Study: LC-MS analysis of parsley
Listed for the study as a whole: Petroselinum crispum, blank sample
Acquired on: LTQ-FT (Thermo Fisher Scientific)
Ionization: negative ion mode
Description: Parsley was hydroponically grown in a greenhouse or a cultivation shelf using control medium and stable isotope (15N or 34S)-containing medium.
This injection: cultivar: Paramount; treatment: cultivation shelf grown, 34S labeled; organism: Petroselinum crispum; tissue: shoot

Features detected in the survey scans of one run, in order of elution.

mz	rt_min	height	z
821.4698	98.68	3.6e4	1
955.4969	98.81	4.2e4	1
505.2940	98.93	3.3e4	1
801.5164	98.93	3.2e4	1
575.3227	99.19	3.2e4	1
661.4108	99.19	2.5e4	-
821.4697	99.39	1.2e5	1
1088.7967	99.39	6.7e4	1
804.5067	99.39	6.3e4	1
854.4899	99.44	2.2e4	1
587.3225	99.74	5.8e4	1
997.5742	100.05	8.4e4	1
599.4106	100.13	3.3e4	1
701.4634	100.20	2.6e4	1
707.4377	100.28	9.3e4	1
869.5060	100.28	4.1e4	1
821.4689	100.32	1.0e5	1
794.4775	100.36	5.4e4	1
1078.7691	100.36	5.0e4	1
799.5005	100.36	3.0e4	1
784.4482	100.36	2.5e4	1
743.4143	100.41	3.4e4	1
271.2277	100.48	6.3e4	-
480.9703	100.60	1.2e5	-
679.5004	100.60	4.8e4	1
272.2312	100.60	3.0e4	-
765.4430	100.64	4.2e4	1
529.3383	100.68	5.3e4	1
519.3095	100.68	3.4e4	1
729.4430	100.75	3.5e4	1
823.4855	100.79	3.5e4	1
821.4695	100.79	2.8e4	1
412.3068	100.95	6.6e4	1
995.5593	100.95	3.5e4	1
821.4691	101.11	5.6e4	1
891.4519	101.20	3.2e4	1
797.4619	101.24	5.0e4	1
823.4851	101.36	4.1e4	1
729.4429	101.57	2.8e4	1
537.3071	101.61	4.7e4	1
871.5209	101.70	9.3e4	1
1088.7973	101.86	1.2e5	1
1078.7705	101.86	7.1e4	1
794.4779	101.86	5.4e4	1
836.4777	101.86	3.2e4	1
784.4495	101.86	2.8e4	-
854.4890	101.86	2.5e4	1
797.4618	101.90	6.7e4	1
759.4695	101.93	3.6e4	1
315.2541	101.93	2.5e4	1
805.4744	101.97	1.1e5	1
795.4459	101.97	3.5e4	1
761.5790	101.97	2.5e4	1
1013.5145	102.40	2.2e4	1
805.4747	102.52	8.3e4	1
755.4591	102.52	3.0e4	-
997.5754	102.56	7.1e4	1
299.2592	102.56	3.8e4	-
407.2655	102.56	2.7e4	1
687.5784	102.56	2.5e4	1
717.3968	102.60	2.4e4	1
1078.7693	102.64	9.4e4	1
794.4777	102.64	8.5e4	1
836.4776	102.64	5.2e4	1
784.4491	102.64	2.9e4	1
520.2162	102.64	2.4e4	-
552.1882	102.64	2.2e4	-
657.3753	102.73	4.5e4	1
707.5321	102.73	3.1e4	1
561.2506	102.77	2.4e4	1
535.3641	102.85	7.4e4	1
901.5117	102.85	6.6e4	1
454.2739	102.93	2.6e4	-
1078.7687	102.97	9.7e4	1
794.4778	102.97	8.5e4	1
836.4776	102.97	5.1e4	1
445.2393	103.06	3.0e4	-
505.3384	103.14	5.7e4	1
495.3095	103.14	4.1e4	1
1078.7693	103.18	1.1e5	1
794.4777	103.18	1.1e5	1
836.4774	103.18	5.2e4	1
520.2162	103.18	3.0e4	1
784.4494	103.18	2.5e4	-
727.4789	103.22	1.1e5	1
809.5063	103.22	3.3e4	1
443.2422	103.30	7.0e4	1
673.4071	103.38	2.6e4	1
797.4621	103.43	5.2e4	1
454.2744	103.43	2.5e4	1
651.3822	103.47	3.2e4	1
661.4109	103.55	5.5e4	1
836.4781	103.55	3.1e4	1
470.2613	103.65	2.4e4	1
835.5224	103.87	5.2e4	1
1245.8364	103.87	4.3e4	2
940.6118	103.87	2.5e4	2
645.4163	103.87	2.3e4	1
1078.7696	103.97	4.3e4	1
794.4783	103.97	3.0e4	1
